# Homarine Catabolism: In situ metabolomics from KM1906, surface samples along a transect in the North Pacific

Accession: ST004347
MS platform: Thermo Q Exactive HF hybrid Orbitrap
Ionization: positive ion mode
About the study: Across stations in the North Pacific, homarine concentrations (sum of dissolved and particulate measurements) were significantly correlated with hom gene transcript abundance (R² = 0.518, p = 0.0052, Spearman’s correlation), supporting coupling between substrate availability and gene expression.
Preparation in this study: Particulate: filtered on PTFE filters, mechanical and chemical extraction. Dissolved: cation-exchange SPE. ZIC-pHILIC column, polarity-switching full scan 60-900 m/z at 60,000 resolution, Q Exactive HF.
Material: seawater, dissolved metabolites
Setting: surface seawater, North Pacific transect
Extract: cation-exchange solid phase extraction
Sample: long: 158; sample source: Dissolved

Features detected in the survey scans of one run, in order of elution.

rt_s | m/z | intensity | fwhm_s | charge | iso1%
352 | 304.248 | 2.3e4 | 10 | - | -
352 | 179.064 | 2.1e4 | 9 | - | -
352 | 174.113 | 2.0e4 | 51 | - | -
353 | 102.067 | 5.2e4 | 17 | - | -
353 | 475.298 | 2.4e4 | 30 | - | -
353 | 398.374 | 2.1e4 | 17 | - | -
353 | 137.107 | 1.8e4 | 22 | - | -
353 | 275.277 | 1.7e4 | 7 | - | -
354 | 520.356 | 3.3e4 | 46 | - | -
354 | 114.105 | 2.0e4 | 73 | - | -
354 | 183.149 | 1.9e4 | 15 | - | -
354 | 199.054 | 1.8e4 | 52 | - | -
354 | 170.154 | 1.6e4 | 6 | - | -
354 | 172.133 | 1.5e4 | 15 | - | -
355 | 286.213 | 3.0e4 | 72 | - | -
355 | 89.060 | 2.1e4 | 9 | - | -
356 | 278.212 | 1.8e4 | 32 | - | -
356 | 356.280 | 1.8e4 | 51 | - | -
356 | 256.059 | 1.8e4 | 15 | - | -
356 | 167.045 | 1.7e4 | 18 | - | -
357 | 98.091 | 4.9e4 | 5 | - | -
358 | 195.027 | 5.9e4 | 29 | - | -
358 | 243.207 | 2.5e4 | 46 | - | -
358 | 126.055 | 2.2e4 | 12 | - | -
358 | 355.935 | 2.1e4 | 44 | - | -
358 | 243.055 | 1.9e4 | 7 | - | -
358 | 239.128 | 1.8e4 | 6 | - | -
358 | 114.067 | 1.8e4 | 46 | - | -
359 | 339.088 | 2.1e4 | 19 | - | -
359 | 143.107 | 2.0e4 | 15 | - | -
359 | 278.203 | 1.8e4 | 15 | - | -
360 | 185.165 | 2.1e4 | 26 | - | -
360 | 338.056 | 1.5e4 | 15 | - | -
360 | 680.481 | 2.6e4 | 86 | - | -
360 | 127.125 | 2.0e4 | 24 | - | -
360 | 129.139 | 1.6e4 | 34 | - | -
360 | 257.223 | 1.5e4 | 5 | - | -
361 | 116.127 | 2.9e4 | 104 | - | -
361 | 318.301 | 1.5e4 | 36 | - | -
362 | 183.161 | 1.9e4 | 20 | - | -
362 | 125.096 | 1.9e4 | 14 | - | -
362 | 185.154 | 1.8e4 | 37 | - | -
363 | 230.175 | 2.0e4 | 36 | - | -
363 | 89.060 | 1.7e4 | 57 | - | -
364 | 117.139 | 1.5e4 | 10 | - | -
365 | 160.133 | 1.5e4 | 9 | - | -
365 | 359.205 | 1.5e4 | 19 | - | -
366 | 108.045 | 2.3e4 | 29 | - | -
366 | 432.238 | 1.9e4 | 14 | - | -
366 | 552.871 | 1.7e4 | 10 | - | -
367 | 140.959 | 4.7e4 | 31 | - | -
367 | 97.051 | 2.3e4 | 16 | - | -
367 | 128.144 | 1.8e4 | 14 | - | -
367 | 105.070 | 1.6e4 | 36 | - | -
367 | 208.181 | 1.6e4 | 35 | - | -
367 | 288.254 | 1.5e4 | 24 | - | -
368 | 96.056 | 5.3e4 | 14 | - | -
368 | 120.056 | 4.7e4 | 13 | - | -
368 | 85.051 | 4.4e4 | 13 | - | -
368 | 69.045 | 4.3e4 | 15 | - | -
368 | 107.061 | 3.5e4 | 25 | - | -
368 | 84.057 | 3.2e4 | 23 | - | -
368 | 113.071 | 2.2e4 | 28 | - | -
368 | 264.160 | 2.0e4 | 49 | - | -
368 | 157.097 | 2.0e4 | 22 | - | -
368 | 106.066 | 1.8e4 | 24 | - | -
368 | 134.097 | 1.7e4 | 15 | - | -
368 | 121.051 | 1.6e4 | 6 | - | -
368 | 148.087 | 1.6e4 | 16 | - | -
368 | 73.040 | 1.5e4 | 26 | - | -
369 | 394.353 | 2.0e4 | 15 | - | -
369 | 358.234 | 1.7e4 | 9 | - | -
369 | 184.108 | 1.6e4 | 7 | - | -
369 | 72.045 | 1.5e4 | 16 | - | -
370 | 109.076 | 2.3e4 | 85 | - | -
370 | 82.066 | 1.8e4 | 23 | - | -
370 | 141.983 | 1.6e4 | 16 | - | -
371 | 126.055 | 3.8e4 | 23 | - | -
371 | 71.050 | 1.9e4 | 9 | - | -
371 | 243.055 | 1.8e4 | 25 | - | -
372 | 258.279 | 1.8e4 | 28 | - | -
372 | 153.077 | 1.7e4 | 35 | - | -
373 | 84.058 | 3.0e4 | 27 | - | -
373 | 84.081 | 2.6e4 | 19 | - | -
373 | 71.069 | 2.2e4 | 70 | - | -
373 | 239.128 | 1.9e4 | 18 | - | -
373 | 131.163 | 1.9e4 | 73 | - | -
373 | 101.079 | 1.5e4 | 18 | - | -
373 | 159.031 | 2.4e4 | 84 | - | -
374 | 164.046 | 2.0e4 | 20 | - | -
374 | 126.128 | 1.5e4 | 14 | - | -
375 | 198.185 | 2.6e4 | 49 | - | -
375 | 196.081 | 1.5e4 | 7 | - | -
376 | 123.056 | 3.5e4 | 16 | - | -
376 | 322.910 | 1.8e4 | 40 | - | -
376 | 262.238 | 1.5e4 | 48 | - | -
376 | 367.332 | 1.5e4 | 10 | - | -
376 | 143.107 | 1.5e4 | 16 | - | -
377 | 211.108 | 4.7e4 | 42 | - | -
377 | 180.102 | 1.8e4 | 41 | - | -
